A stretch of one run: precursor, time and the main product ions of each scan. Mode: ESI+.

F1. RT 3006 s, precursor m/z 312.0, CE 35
284.0|100
283.2|16
269.9|59
249.1|5
248.1|33
247.1|16
246.0|69
242.0|3
227.1|2
211.1|7
210.1|5
209.1|4
208.1|3
206.0|10
204.0|21
182.2|2
179.0|3
177.0|6

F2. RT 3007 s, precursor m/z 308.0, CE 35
280.0|100
265.9|51
245.2|12
244.1|92
238.0|3
216.1|2
209.1|10
208.1|8
202.0|30
180.2|3
175.0|9

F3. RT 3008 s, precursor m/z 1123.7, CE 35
1105.7|23
1095.6|3
1066.5|4
1065.6|100
1037.6|4
994.6|8
863.5|2

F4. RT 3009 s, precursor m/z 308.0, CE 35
280.0|100
266.0|42
245.1|13
244.1|90
238.1|3
222.9|3
216.1|2
209.1|9
208.1|9
202.0|30
180.1|3
175.0|9

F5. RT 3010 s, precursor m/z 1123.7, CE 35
1105.6|24
1095.6|4
1066.6|3
1065.6|100
1037.6|4
994.6|8
863.5|2

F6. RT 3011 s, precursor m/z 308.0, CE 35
280.1|100
265.9|43
245.1|12
244.0|86
238.0|4
223.0|2
216.1|2
209.0|7
208.1|6
202.0|30
180.2|4
175.0|9

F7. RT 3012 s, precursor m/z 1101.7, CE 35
1083.7|30
1073.5|2
1043.5|18
988.5|4
970.5|4
892.4|6
891.4|7
834.3|3
745.3|4
665.3|100
647.4|27
632.3|4
607.3|9
598.4|3
536.4|2
514.3|3
504.3|4
486.3|9
485.3|17
391.3|3
339.2|6

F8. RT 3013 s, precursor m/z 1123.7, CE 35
1105.7|24
1095.7|3
1066.6|4
1065.6|100
1037.7|4
994.6|8
863.5|2

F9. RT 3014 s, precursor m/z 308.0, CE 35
290.2|4
280.0|100
266.0|38
245.1|12
244.0|90
238.0|3
223.0|3
216.1|2
209.1|9
208.1|8
202.0|30
195.1|2
180.1|3
175.0|9

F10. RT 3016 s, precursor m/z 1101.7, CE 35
1083.7|31
1073.5|3
1043.4|20
988.5|4
970.4|4
892.4|6
891.4|7
834.4|2
745.4|3
665.3|100
647.3|31
632.3|4
607.2|9
598.4|3
514.3|4
504.2|4
486.2|7
485.3|19
391.2|4
372.2|3
357.2|2
339.2|6

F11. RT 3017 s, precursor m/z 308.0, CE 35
290.3|8
280.0|100
266.0|37
245.1|14
244.0|90
238.0|3
223.0|3
216.1|2
209.2|10
208.1|8
202.0|31
195.1|4
180.1|4
175.1|10

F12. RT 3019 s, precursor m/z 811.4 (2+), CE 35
1223.6|2
1222.5|7
1221.5|4
1166.6|6
1165.6|15
1164.5|11
1067.5|2
1066.6|6
1065.5|5
995.5|2
994.5|3
802.0|7
793.7|10
789.1|7
788.3|16
737.5|21
736.8|100
728.5|3
727.8|3
723.1|14
722.3|3
681.1|10
680.2|49
666.8|5
666.1|12
308.2|3

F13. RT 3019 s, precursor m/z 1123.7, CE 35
1105.7|23
1095.6|3
1066.6|3
1065.6|100
1037.6|4
994.6|8
863.4|3

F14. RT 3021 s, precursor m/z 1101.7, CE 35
1083.6|31
1073.5|3
1043.4|20
988.4|3
970.5|5
892.4|7
891.4|7
859.3|2
834.4|3
745.2|3
665.3|100
647.3|26
632.4|3
607.2|9
598.3|3
536.3|3
514.4|3
504.3|4
486.3|6
485.3|17
391.3|3
357.3|2
339.2|5

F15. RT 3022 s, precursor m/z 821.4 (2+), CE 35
1247.6|23
1246.6|37
1227.6|23
1226.5|38
1170.5|21
1169.5|36
1134.5|21
1133.5|31
962.5|17
813.6|35
812.8|100
804.6|58
803.8|18
799.2|25
747.6|16
739.7|13
738.9|39
733.7|26
725.2|20
702.0|17
691.0|26
682.5|77
677.1|20
668.5|62
648.3|15
583.4|22
478.2|21
396.3|12

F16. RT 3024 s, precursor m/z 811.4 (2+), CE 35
1222.6|5
1221.5|6
1166.6|3
1165.6|11
1164.5|14
1066.5|5
1065.5|7
995.5|2
994.5|3
801.8|5
794.1|5
793.2|7
789.1|4
788.2|19
737.5|17
736.7|100
728.5|2
727.7|3
723.1|10
722.4|6
680.5|36
679.8|24
671.5|2
666.6|9
665.9|7
308.2|3

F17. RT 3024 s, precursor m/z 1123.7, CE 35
1105.6|23
1095.6|3
1066.6|4
1065.6|100
1037.7|4
994.6|7
863.5|3

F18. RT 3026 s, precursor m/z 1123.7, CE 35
1105.6|24
1095.6|3
1066.6|4
1065.6|100
1037.6|4
994.6|8
863.4|3

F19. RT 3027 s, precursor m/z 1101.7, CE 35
1083.6|29
1073.5|2
1043.4|18
988.4|4
970.4|5
892.4|7
891.4|7
859.4|2
745.3|3
665.3|100
647.3|29
632.4|4
607.4|11
598.4|3
504.3|4
486.3|8
485.3|21
391.3|3
357.3|2
339.2|5

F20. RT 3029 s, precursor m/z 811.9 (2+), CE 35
1223.6|5
1222.6|8
1221.6|4
1166.5|11
1165.6|21
1164.5|8
1067.5|4
1066.5|8
1065.5|4
995.5|4
994.5|3
802.5|7
801.9|3
794.6|6
793.8|9
789.0|17
788.4|14
737.5|68
736.8|100
728.1|7
723.6|11
722.8|11
681.0|31
680.3|51
671.8|3
667.1|8
666.3|15
308.2|4

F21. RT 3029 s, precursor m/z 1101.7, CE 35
1083.6|29
1073.5|2
1043.5|18
988.5|3
970.4|4
892.4|5
891.4|7
859.5|3
745.3|3
665.3|100
647.3|29
632.4|3
607.3|11
598.4|3
536.3|3
514.3|2
504.4|4
486.3|7
485.4|19
391.3|2
372.3|3
339.3|6

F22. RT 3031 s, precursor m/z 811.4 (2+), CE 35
1223.6|3
1222.5|8
1221.6|5
1166.6|5
1165.6|17
1164.5|15
1067.6|2
1066.5|7
1065.5|7
995.5|4
994.4|3
802.1|5
794.0|6
793.3|8
788.6|17
787.9|7
738.0|3
737.0|100
736.4|41
728.5|3
727.7|4
723.6|4
722.8|16
681.0|17
680.2|56
667.0|3
666.2|16
538.3|2

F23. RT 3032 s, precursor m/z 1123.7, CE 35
1105.7|24
1095.7|3
1066.6|3
1065.6|100
1037.6|4
994.6|8
863.5|2

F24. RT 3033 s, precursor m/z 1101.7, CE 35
1083.6|31
1043.5|18
988.6|3
970.5|6
892.4|6
891.4|7
745.3|4
665.3|100
647.3|29
632.4|3
619.4|2
607.4|10
598.3|4
536.4|2
514.3|3
504.4|5
486.2|8
485.3|17
391.3|3
372.2|3
357.3|2
339.2|6

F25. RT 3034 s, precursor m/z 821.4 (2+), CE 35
1247.6|20
1246.6|42
1227.5|24
1226.5|57
1170.5|22
1169.5|46
1134.6|15
1133.5|34
1070.5|19
962.4|17
813.5|16
812.7|100
804.5|54
803.8|30
798.9|14
790.6|14
739.0|47
733.7|29
725.0|31
702.1|27
690.7|21
682.5|81
677.1|30
668.6|59
648.3|17
583.4|19
478.2|20
396.3|18

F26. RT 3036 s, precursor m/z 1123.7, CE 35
1105.7|25
1095.6|3
1066.7|4
1065.6|100
1037.6|4
994.6|7
863.4|3

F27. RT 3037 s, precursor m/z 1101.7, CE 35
1083.6|28
1073.5|3
1043.4|19
988.5|4
970.5|5
892.4|5
891.4|6
859.5|2
834.4|2
745.3|3
665.3|100
647.3|25
632.3|3
607.3|11
598.3|3
514.3|2
504.3|4
486.2|7
485.3|16
391.3|3
372.3|2
357.1|2
339.2|4

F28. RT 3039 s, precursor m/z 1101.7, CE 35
1083.5|29
1073.5|3
1043.4|19
988.6|4
970.5|5
892.4|6
891.4|7
834.3|2
745.3|3
665.3|100
647.3|28
632.4|3
619.4|2
607.3|9
598.3|3
514.3|3
504.2|5
486.2|8
485.3|19
391.3|3
372.2|3
339.1|6

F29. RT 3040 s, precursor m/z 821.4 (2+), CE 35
1247.7|29
1246.6|49
1227.5|31
1226.5|64
1170.6|25
1169.5|58
1133.5|52
1059.5|26
962.5|26
813.1|83
812.4|59
805.0|19
804.3|77
799.2|37
739.0|59
733.7|39
725.1|30
702.1|26
691.0|35
682.5|100
677.0|31
669.0|39
668.3|46
659.7|19
648.4|23
583.3|31
478.2|28
396.2|25

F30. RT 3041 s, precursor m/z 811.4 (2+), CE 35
1222.6|5
1221.6|6
1166.6|3
1165.6|13
1164.6|14
1066.5|4
1065.5|6
995.5|3
994.5|4
802.1|3
794.1|6
793.2|7
789.0|5
788.3|18
737.5|16
736.7|100
728.7|2
727.8|5
723.1|9
722.4|7
681.0|10
680.2|51
667.0|3
666.2|13
308.2|3

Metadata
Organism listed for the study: Hevea brasiliensis
MS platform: LTQ-FT (Thermo Fisher Scientific)
This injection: isolate: KDRI2022_MSR1_SSP002; organism: Hevea brasiliensis; tissue: leaf
Title: Hevea brasiliensis leaf metabolite analysis
Accession: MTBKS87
